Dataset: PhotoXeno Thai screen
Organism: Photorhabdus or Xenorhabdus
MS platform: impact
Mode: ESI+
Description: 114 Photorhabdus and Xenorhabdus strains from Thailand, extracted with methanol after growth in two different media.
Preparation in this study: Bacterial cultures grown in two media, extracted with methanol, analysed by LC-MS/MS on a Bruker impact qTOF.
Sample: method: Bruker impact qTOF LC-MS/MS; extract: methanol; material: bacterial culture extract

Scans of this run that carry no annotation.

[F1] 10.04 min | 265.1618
peak_mz, relative abundance (%)
97.973, 13
98.983, 100
102.002, 14
110.069, 13
130.081, 14
134.956, 17
136.930, 28
137.119, 20
137.134, 16
139.110, 16
142.953, 19
147.027, 19
147.042, 23
155.044, 15
163.961, 14
167.076, 15
168.073, 20
170.913, 14
171.029, 14
188.940, 14
191.088, 21
202.075, 14
203.087, 13
203.103, 14
205.114, 16
225.848, 16
226.997, 15
242.037, 14

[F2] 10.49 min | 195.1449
peak_mz, relative abundance (%)
98.059, 100
99.067, 17
100.075, 17
106.992, 9
107.047, 36
115.058, 7
121.073, 11
123.099, 7
124.110, 32
125.080, 13
128.938, 10
134.948, 15
135.044, 35
136.048, 17
136.082, 9
138.054, 11
138.095, 9
141.015, 13
141.140, 21
151.133, 18
152.104, 10
152.130, 8
154.073, 64
166.146, 9
169.135, 40
180.101, 15
183.075, 8
192.096, 8

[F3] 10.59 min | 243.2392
peak_mz, relative abundance (%)
95.084, 8
97.989, 3
98.058, 9
98.982, 6
103.051, 3
105.042, 3
105.069, 17
107.084, 3
113.057, 3
116.004, 3
120.081, 11
121.111, 4
131.085, 2
136.930, 4
142.996, 3
147.027, 3
154.074, 6
155.074, 3
159.113, 3
186.221, 44
187.223, 8
197.042, 4
210.127, 3
211.209, 3
212.084, 4
239.120, 3
240.106, 6
243.243, 100

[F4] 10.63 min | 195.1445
peak_mz, relative abundance (%)
95.058, 12
97.026, 15
98.059, 100
107.013, 13
107.050, 38
112.027, 13
116.981, 21
124.111, 57
125.071, 20
126.045, 22
127.079, 17
128.003, 17
128.062, 14
133.100, 14
133.961, 12
134.094, 13
135.043, 21
140.127, 14
141.138, 38
146.965, 12
152.059, 24
153.067, 12
154.075, 39
157.080, 17
165.072, 32
169.134, 63
179.082, 15
189.055, 15

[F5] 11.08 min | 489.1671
peak_mz, relative abundance (%)
99.080, 7
102.066, 28
111.071, 5
117.090, 7
120.964, 5
124.080, 19
131.069, 5
133.085, 35
146.093, 11
155.096, 5
177.112, 8
195.003, 5
221.138, 7
383.091, 38
384.097, 12
385.099, 6
398.115, 100
399.120, 23
411.117, 4
447.248, 26
448.249, 6
489.170, 32

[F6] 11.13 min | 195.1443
peak_mz, relative abundance (%)
95.060, 12
95.084, 10
98.058, 71
100.075, 30
107.008, 21
107.083, 9
109.062, 13
113.077, 10
113.937, 16
115.912, 16
116.977, 14
119.072, 12
121.077, 14
124.110, 21
125.001, 13
125.113, 17
126.967, 23
135.046, 20
141.138, 27
147.921, 16
150.129, 13
151.130, 16
154.073, 100
158.001, 11
166.938, 10
169.144, 17
190.040, 12
193.178, 10

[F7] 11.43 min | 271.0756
peak_mz, relative abundance (%)
109.027, 7
128.061, 5
134.016, 5
134.057, 5
152.053, 4
153.076, 8
158.154, 15
173.041, 20
180.080, 20
181.065, 15
181.084, 4
184.173, 4
197.040, 18
201.035, 9
208.033, 5
210.068, 23
214.045, 7
218.074, 5
224.093, 5
225.037, 6
229.038, 4
238.099, 5
242.040, 100
243.048, 49
243.075, 8
244.049, 15
250.258, 4
258.114, 4
